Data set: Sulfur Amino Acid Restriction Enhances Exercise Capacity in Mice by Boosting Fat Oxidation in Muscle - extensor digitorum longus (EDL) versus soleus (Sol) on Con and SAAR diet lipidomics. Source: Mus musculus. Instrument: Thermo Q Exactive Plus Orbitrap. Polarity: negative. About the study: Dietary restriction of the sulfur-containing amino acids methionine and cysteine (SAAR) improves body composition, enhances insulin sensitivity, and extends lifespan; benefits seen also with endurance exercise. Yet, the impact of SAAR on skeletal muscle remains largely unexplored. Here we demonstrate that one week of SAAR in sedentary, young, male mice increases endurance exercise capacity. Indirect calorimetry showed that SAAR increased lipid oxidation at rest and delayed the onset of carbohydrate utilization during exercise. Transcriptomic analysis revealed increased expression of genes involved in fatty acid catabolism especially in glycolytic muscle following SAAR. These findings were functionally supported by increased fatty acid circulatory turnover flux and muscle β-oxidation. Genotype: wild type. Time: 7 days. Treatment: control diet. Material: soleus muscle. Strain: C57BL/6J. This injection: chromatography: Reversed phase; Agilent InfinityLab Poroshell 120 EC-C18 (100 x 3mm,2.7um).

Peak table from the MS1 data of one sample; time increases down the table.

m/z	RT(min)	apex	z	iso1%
819.548	13.97	2.8e5	-	-
488.360	13.97	2.7e5	-	-
831.646	13.97	2.6e5	-	-
752.274	13.97	2.6e5	-	-
874.591	13.97	2.5e5	-	-
309.173	13.97	2.5e5	-	-
991.708	13.97	2.5e5	-	-
693.639	13.97	2.3e5	1	63
767.543	13.97	2.2e5	-	-
671.584	13.97	2.2e5	-	-
453.395	13.97	2.1e5	-	-
215.092	13.97	2.1e5	-	-
340.203	13.97	2.1e5	-	-
497.359	13.97	1.9e5	-	-
628.445	13.97	1.9e5	-	-
231.087	13.97	1.9e5	-	-
507.477	13.97	1.8e5	-	-
693.604	13.97	1.8e5	-	-
245.103	13.97	1.7e5	-	-
519.367	13.97	1.7e5	-	-
808.386	13.97	1.7e5	-	-
519.347	13.97	1.6e5	-	-
481.462	13.97	1.6e5	-	-
243.124	13.97	1.5e5	-	-
551.504	13.97	1.5e5	-	-
949.768	13.97	1.4e5	-	-
659.549	13.97	1.4e5	-	-
313.239	13.97	1.3e5	-	-
315.145	13.97	1.3e5	-	-
474.286	13.97	1.2e5	-	-
797.603	13.99	9.0e5	1	44
972.591	13.99	6.3e5	1	50
823.621	13.99	5.2e5	1	69
597.327	13.99	4.3e5	1	36
751.579	13.99	4.2e5	1	51
777.528	13.99	3.8e5	-	-
778.597	13.99	3.2e5	1	74
844.551	13.99	2.8e5	-	-
793.628	13.99	2.7e5	1	51
803.611	13.99	2.7e5	1	59
893.563	13.99	2.6e5	-	-
326.188	13.99	2.4e5	-	-
815.338	13.99	2.0e5	-	-
570.466	13.99	1.8e5	-	-
733.564	13.99	1.7e5	-	-
995.784	13.99	1.7e5	-	-
716.301	13.99	1.6e5	-	-
765.658	13.99	1.5e5	-	-
839.618	14.02	8.0e5	-	-
533.421	14.02	5.6e5	1	33
327.233	14.02	3.9e5	-	-
223.028	14.02	3.8e5	-	-
594.509	14.02	3.3e5	-	-
663.629	14.02	2.6e5	-	-
597.485	14.02	1.8e5	-	-
686.569	14.02	1.6e5	-	-
761.817	14.04	8.7e5	1	45
825.503	14.04	6.0e5	1	52
991.490	14.04	3.8e5	1	57
825.635	14.04	3.7e5	1	47
862.429	14.04	3.7e5	1	47
745.408	14.04	2.9e5	-	-
940.391	14.04	2.7e5	-	-
768.555	14.04	2.3e5	-	-
646.484	14.04	1.1e5	-	-
871.623	14.06	6.1e5	1	65
948.590	14.06	5.1e5	1	62
828.574	14.06	2.3e5	-	-
698.604	14.06	2.0e5	-	-
748.328	14.08	6.8e5	-	-
615.441	14.08	4.3e5	1	53
601.428	14.08	3.4e5	1	41
776.583	14.08	2.6e5	1	53
815.560	14.08	2.5e5	-	-
852.580	14.08	2.4e5	1	85
682.286	14.08	2.2e5	-	-
700.727	14.08	1.6e5	-	-
918.570	14.08	1.3e5	-	-
476.276	14.11	7.8e5	1	25
952.582	14.11	4.4e5	1	58
687.312	14.11	4.1e5	-	-
888.619	14.11	3.2e5	1	64
593.588	14.11	2.8e5	-	-
456.270	14.11	2.6e5	-	-
309.101	14.11	2.4e5	-	-
556.301	14.11	2.0e5	-	-
696.500	14.11	1.8e5	-	-
940.607	14.11	1.7e5	-	-
405.037	14.11	1.6e5	-	-
896.538	14.11	1.2e5	-	-
726.672	14.11	1.1e5	-	-
496.282	14.13	6.7e5	1	34
700.915	14.13	6.4e5	1	31
615.496	14.13	4.1e5	1	33
561.525	14.13	3.8e5	1	41
536.294	14.13	2.2e5	-	-
965.761	14.13	1.9e5	-	-
540.271	14.13	1.7e5	-	-
637.469	14.13	1.5e5	-	-
820.509	14.13	1.5e5	-	-
614.538	14.13	1.2e5	-	-
207.139	14.13	1.2e5	-	-
851.658	14.13	1.1e5	-	-
273.098	14.13	1.0e5	-	-
456.087	14.15	4.5e5	1	35
588.477	14.15	4.2e5	1	43
552.500	14.15	4.1e5	1	38
699.720	14.15	3.7e5	-	-
924.598	14.15	3.6e5	1	37
696.632	14.15	1.9e5	-	-
874.579	14.18	9.3e5	1	57
768.531	14.18	6.8e5	1	41
612.522	14.18	5.6e5	1	45
718.538	14.18	5.4e5	1	42
791.851	14.18	2.6e5	1	60
862.540	14.18	2.0e5	-	-
836.542	14.18	1.6e5	-	-
708.497	14.18	1.5e5	-	-
709.642	14.18	1.5e5	-	-
778.561	14.20	5.1e5	1	43
567.512	14.20	2.9e5	1	42
683.597	14.20	2.9e5	-	-
582.510	14.20	2.1e5	1	53
663.567	14.20	1.3e5	-	-
702.508	14.20	1.1e5	-	-
445.369	14.20	1.1e5	-	-
746.641	14.22	3.7e5	-	-
723.516	14.22	3.2e5	-	-
553.283	14.22	3.2e5	-	-
439.379	14.22	1.8e5	-	-
841.623	14.22	1.8e5	-	-
493.263	14.22	1.5e5	-	-
758.949	14.22	1.4e5	-	-
625.427	14.22	1.2e5	-	-
789.218	14.25	8.4e5	1	52
787.806	14.25	8.3e5	1	46
577.448	14.25	5.3e5	1	35
395.353	14.25	3.3e5	-	-
775.615	14.25	3.1e5	1	59
888.446	14.25	2.1e5	-	-
960.596	14.25	1.7e5	-	-
930.581	14.27	4.2e5	1	56
851.522	14.27	3.7e5	1	71
824.537	14.27	2.9e5	1	66
757.611	14.27	2.9e5	1	59
834.566	14.27	2.3e5	-	-
354.346	14.27	1.3e5	-	-
847.786	14.27	1.3e5	-	-
822.524	14.27	1.2e5	-	-
672.498	14.29	7.2e5	1	42
661.614	14.29	6.6e5	1	48
915.598	14.29	4.9e5	-	-
758.512	14.29	4.8e5	-	-
339.125	14.29	2.2e5	-	-
589.557	14.29	2.2e5	-	-
949.599	14.29	1.5e5	-	-
687.544	14.29	1.4e5	-	-
533.421	14.31	8.9e5	1	39
593.442	14.31	7.0e5	1	48
815.627	14.31	3.2e5	1	57
291.160	14.31	1.9e5	-	-
787.843	14.31	1.8e5	-	-
421.330	14.31	1.8e5	-	-
969.609	14.31	1.3e5	-	-
710.011	14.31	1.2e5	-	-
760.289	14.31	1.2e5	-	-
247.170	14.31	1.1e5	-	-
844.549	14.31	1.1e5	-	-
227.092	14.31	1.1e5	-	-
888.573	14.31	1.1e5	-	-
590.286	14.34	9.1e5	1	31
559.437	14.34	1.9e5	-	-
339.524	14.34	1.7e5	-	-
637.469	14.34	1.6e5	-	-
819.336	14.36	6.5e5	-	-
932.597	14.36	1.7e5	-	-
567.498	14.36	1.5e5	-	-
719.615	14.36	1.3e5	-	-
587.385	14.38	3.0e5	-	-
607.603	14.38	1.6e5	-	-
832.321	14.38	1.1e5	-	-
707.656	14.38	1.1e5	-	-
607.566	14.38	1.1e5	-	-
802.595	14.41	9.1e5	1	30
821.564	14.41	7.7e5	1	63
773.533	14.41	7.3e5	1	43
365.342	14.41	5.8e5	1	25
791.627	14.41	5.6e5	1	46
838.574	14.41	4.1e5	1	54
904.607	14.41	3.3e5	1	62
563.468	14.41	2.7e5	1	33
734.513	14.41	2.1e5	-	-
630.463	14.41	1.6e5	-	-
817.636	14.41	1.6e5	-	-
639.482	14.41	1.6e5	-	-
680.631	14.41	1.2e5	-	-
794.328	14.41	1.1e5	-	-
635.599	14.43	3.6e5	1	38
786.280	14.43	3.2e5	3	154
680.317	14.43	2.9e5	-	-
719.653	14.43	2.6e5	1	52
341.109	14.43	2.1e5	-	-
395.244	14.43	2.1e5	-	-
827.552	14.43	1.4e5	-	-
689.583	14.43	1.3e5	-	-
242.176	14.43	1.2e5	-	-
550.390	14.45	4.8e5	1	46
787.618	14.45	4.3e5	-	-
749.669	14.45	1.8e5	-	-
793.549	14.45	1.6e5	-	-
302.987	14.45	1.2e5	-	-
933.601	14.45	1.1e5	-	-
858.524	14.48	4.0e5	-	-
381.229	14.48	3.7e5	-	-
881.606	14.48	3.4e5	1	51
273.135	14.48	3.3e5	-	-
441.250	14.48	2.2e5	-	-
675.629	14.48	1.6e5	-	-
254.986	14.48	1.1e5	-	-
223.028	14.50	2.8e5	-	-
975.494	14.50	1.8e5	1	64
231.087	14.50	1.3e5	-	-
636.277	14.50	1.3e5	-	-
537.326	14.50	1.3e5	-	-
803.630	14.52	8.7e5	1	42
809.510	14.52	6.1e5	1	50
746.848	14.52	4.6e5	-	-
479.447	14.52	2.1e5	-	-
728.354	14.52	1.7e5	-	-
301.217	14.52	1.6e5	-	-
847.531	14.52	1.6e5	-	-
996.790	14.52	1.4e5	-	-
693.674	14.52	1.2e5	-	-
257.139	14.52	1.1e5	-	-
676.984	14.52	1.1e5	-	-
728.523	14.55	8.8e5	1	40
423.027	14.55	5.8e5	-	-
220.147	14.55	5.0e5	-	-
629.459	14.55	4.8e5	-	-
253.217	14.55	4.2e5	-	-
449.254	14.55	3.8e5	1	32
269.248	14.55	3.2e5	1	14
503.264	14.55	3.1e5	1	36
241.217	14.55	3.1e5	-	-
353.200	14.55	2.7e5	-	-
691.664	14.55	2.4e5	1	64
744.592	14.55	1.9e5	-	-
993.723	14.55	1.8e5	-	-
603.440	14.55	1.7e5	-	-
658.294	14.55	1.7e5	-	-
981.768	14.55	1.5e5	-	-
995.783	14.55	1.4e5	-	-
439.379	14.55	1.3e5	-	-
942.566	14.57	7.3e5	1	44
918.624	14.57	5.0e5	-	-
862.595	14.57	3.9e5	1	54
605.587	14.57	3.9e5	-	-
309.174	14.57	3.7e5	-	-
804.516	14.57	3.6e5	1	52
227.202	14.57	3.5e5	-	-
780.333	14.57	3.3e5	-	-
279.163	14.57	2.9e5	-	-
477.249	14.57	2.9e5	-	-
282.252	14.57	2.9e5	-	-
598.274	14.57	2.4e5	-	-
285.271	14.57	2.3e5	-	-
886.509	14.57	2.3e5	-	-
481.426	14.57	2.1e5	-	-
775.642	14.57	2.1e5	-	-
790.630	14.57	2.1e5	-	-
294.179	14.57	2.0e5	-	-
303.233	14.57	1.8e5	-	-
817.308	14.57	1.7e5	-	-
659.548	14.57	1.7e5	-	-
638.287	14.57	1.6e5	-	-
910.520	14.57	1.5e5	-	-
997.765	14.57	1.3e5	-	-
591.463	14.57	1.2e5	-	-
299.259	14.57	1.2e5	-	-
704.299	14.59	7.9e5	1	36
717.686	14.59	6.9e5	-	-
806.594	14.59	6.4e5	1	59
717.719	14.59	5.7e5	1	60
578.268	14.59	1.8e5	-	-
213.149	14.59	1.8e5	-	-
474.285	14.59	1.8e5	-	-
906.629	14.59	1.6e5	-	-
671.584	14.59	1.4e5	-	-
547.473	14.59	1.4e5	-	-
663.969	14.59	1.4e5	-	-
846.570	14.59	1.3e5	-	-
353.215	14.59	1.2e5	-	-
229.969	14.59	1.1e5	-	-
572.481	14.62	9.6e5	1	35
501.394	14.62	9.5e5	1	37
599.501	14.62	6.0e5	1	33
411.384	14.62	2.0e5	1	28
493.462	14.62	1.3e5	-	-
680.977	14.62	1.3e5	-	-
243.124	14.62	1.1e5	-	-
495.478	14.62	1.1e5	-	-
223.134	14.62	1.1e5	-	-
895.580	14.64	3.9e5	-	-
215.092	14.64	1.7e5	-	-
679.627	14.64	1.3e5	-	-
776.580	14.66	6.6e5	1	57
536.504	14.66	4.9e5	1	35
721.671	14.66	3.3e5	-	-
677.984	14.66	1.5e5	-	-
550.390	14.68	5.2e5	1	44
650.497	14.68	1.5e5	-	-
894.457	14.71	5.1e5	-	-
561.326	14.71	2.6e5	1	49
292.025	14.71	2.6e5	-	-
735.687	14.71	1.6e5	1	57
686.514	14.71	1.5e5	-	-
291.989	14.71	1.5e5	-	-
562.456	14.71	1.3e5	-	-
449.436	14.73	3.3e5	-	-
771.830	14.73	2.6e5	1	57
649.614	14.73	2.0e5	1	46
816.338	14.73	1.6e5	-	-
836.419	14.73	1.6e5	-	-
778.596	14.75	7.3e5	1	54
381.229	14.75	2.9e5	1	29
488.052	14.75	2.7e5	-	-
486.055	14.75	2.6e5	-	-
749.175	14.75	1.8e5	-	-
843.812	14.75	1.6e5	-	-
453.395	14.75	1.5e5	-	-
661.614	14.75	1.2e5	-	-
846.387	14.75	1.0e5	-	-
926.608	14.78	4.9e5	1	53
770.572	14.78	2.8e5	1	64
854.592	14.78	2.6e5	1	65
794.567	14.78	2.2e5	-	-
795.562	14.78	2.0e5	-	-
869.416	14.78	1.9e5	1	51
441.250	14.78	1.3e5	-	-
817.557	14.78	1.2e5	-	-
950.609	14.80	5.7e5	1	48
369.301	14.80	4.6e5	-	-
621.474	14.80	4.3e5	1	40
976.618	14.80	3.7e5	1	33
896.583	14.80	2.7e5	-	-
762.538	14.80	2.5e5	-	-
273.135	14.80	2.4e5	-	-
830.531	14.80	2.4e5	-	-
867.660	14.80	2.0e5	-	-
671.573	14.80	1.9e5	-	-
689.646	14.80	1.9e5	1	65
872.580	14.80	1.8e5	1	53
847.578	14.80	1.7e5	-	-
867.778	14.80	1.6e5	-	-
793.627	14.80	1.6e5	-	-
904.285	14.80	1.3e5	-	-
788.623	14.80	1.1e5	-	-
789.634	14.80	1.1e5	-	-
255.196	14.80	1.1e5	-	-
720.355	14.82	7.4e5	1	35
858.564	14.82	5.2e5	-	-
840.553	14.82	4.7e5	1	67
814.601	14.82	4.2e5	1	30
521.494	14.82	2.3e5	1	29
696.634	14.82	2.0e5	-	-
798.605	14.82	1.9e5	-	-
708.658	14.82	1.8e5	-	-
804.293	14.82	1.3e5	-	-
495.442	14.82	1.3e5	-	-
509.493	14.82	1.2e5	-	-
761.703	14.82	1.1e5	-	-
523.509	14.82	1.1e5	-	-
337.311	14.82	1.0e5	-	-
802.593	14.85	3.8e5	-	-
597.473	14.85	1.7e5	1	46
803.611	14.85	1.7e5	-	-
705.676	14.85	1.4e5	-	-
662.969	14.85	1.2e5	-	-
705.641	14.85	1.1e5	-	-
563.431	14.85	1.1e5	-	-
772.666	14.87	4.8e5	1	31
551.341	14.87	2.3e5	1	42
799.690	14.87	2.3e5	1	72
751.693	14.87	2.0e5	-	-
707.656	14.87	2.0e5	-	-
726.672	14.87	1.1e5	-	-
975.714	14.89	9.1e5	1	58
327.233	14.89	4.1e5	1	32
525.416	14.89	2.5e5	1	50
598.497	14.89	2.3e5	-	-
647.488	14.89	2.3e5	1	58
890.638	14.89	1.7e5	-	-
757.646	14.89	1.4e5	-	-
298.156	14.89	1.3e5	-	-
423.222	14.89	1.3e5	-	-
959.721	14.89	1.3e5	-	-
970.600	14.89	1.2e5	-	-
819.744	14.89	1.2e5	-	-
625.517	14.92	6.6e5	1	48
503.265	14.92	3.3e5	-	-
